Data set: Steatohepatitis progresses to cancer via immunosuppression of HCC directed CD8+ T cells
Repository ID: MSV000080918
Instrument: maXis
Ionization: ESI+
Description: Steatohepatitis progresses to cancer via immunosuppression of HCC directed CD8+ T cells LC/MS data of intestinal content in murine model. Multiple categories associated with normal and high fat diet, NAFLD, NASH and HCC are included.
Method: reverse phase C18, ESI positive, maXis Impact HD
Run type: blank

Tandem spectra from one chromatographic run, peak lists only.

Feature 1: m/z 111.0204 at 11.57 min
97.0093=100%
88.0037=57%
106.0151=46%
109.0160=16%
97.0293=14%
98.0099=10%
87.0072=9%
100.0143=8%
107.0121=7%

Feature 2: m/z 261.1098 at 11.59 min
261.1130=100%
203.8878=15%
80.9506=12%
175.1174=12%
219.1271=12%
221.0789=12%
221.9762=11%
237.9991=11%
135.1156=9%
259.2052=8%

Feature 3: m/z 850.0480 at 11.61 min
808.0035=100%
850.0450=25%
299.9356=16%
807.8948=12%
563.9666=12%
676.0014=11%
808.2166=10%
808.9822=10%
285.3205=9%
285.2489=9%
245.9417=8%
388.9263=8%
225.0933=7%
841.5281=7%
333.2800=7%
449.8132=7%
537.4904=7%
336.9424=6%

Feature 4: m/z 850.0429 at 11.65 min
807.9994=100%
850.0555=62%
675.9672=18%
810.0104=10%
809.0066=9%
86.0939=8%
246.9255=8%
232.1799=8%
680.8831=8%
693.9940=8%
175.0338=7%
268.8266=7%
520.8372=7%
563.9138=7%
308.8214=7%
724.9216=7%
794.4163=7%
120.0802=7%

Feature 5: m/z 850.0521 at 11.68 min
807.9985=100%
850.0596=34%
809.0039=30%
413.2685=17%
675.9769=15%
177.0975=13%
451.9579=13%
392.8948=10%
521.9539=9%
239.0825=8%
350.9663=8%
351.2532=8%
358.9112=8%
762.0416=8%
248.9197=7%
694.0142=7%
482.0225=7%
351.3000=7%

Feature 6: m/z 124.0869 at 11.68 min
124.0868=100%
82.0635=2%

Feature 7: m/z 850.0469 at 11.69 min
808.0026=100%
850.0509=24%
132.9886=11%
675.9849=10%
451.9546=8%
161.0307=8%
503.0046=8%
809.0068=8%
446.9448=8%
523.2872=8%
807.7696=8%
253.0206=7%
291.9338=7%
383.7929=7%
644.7055=7%
346.7863=6%
608.6188=6%
759.7045=6%

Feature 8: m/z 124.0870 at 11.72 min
124.0871=100%
106.0660=2%

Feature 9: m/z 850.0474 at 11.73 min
808.0016=100%
850.0484=45%
663.8721=9%
177.9910=8%
808.9970=7%
299.9274=7%
437.8002=6%
320.8328=6%
143.0576=6%
734.3104=6%
847.5961=6%
245.8870=6%
737.1101=6%
809.2485=6%
245.9337=5%
605.5229=5%
654.9683=5%
115.0745=5%

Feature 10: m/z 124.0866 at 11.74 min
124.0865=100%
83.0595=5%

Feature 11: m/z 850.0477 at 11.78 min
808.0014=100%
850.0441=45%
809.0201=27%
675.9713=23%
258.9651=17%
693.9872=13%
267.0076=11%
415.2861=11%
206.9895=9%
248.9152=9%
543.9643=9%
808.9312=9%
807.8936=8%
315.1884=8%
805.9266=8%
377.2761=8%
395.8804=8%
548.1055=8%

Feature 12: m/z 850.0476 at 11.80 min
807.9935=100%
850.0464=95%
808.9922=25%
789.9778=19%
243.9421=18%
451.9495=16%
340.9243=15%
308.9661=13%
295.9339=12%
446.7466=12%
557.3275=12%
563.9569=12%
195.0050=12%
358.1989=12%
584.9252=12%
132.9914=11%
99.1104=11%
695.9885=11%
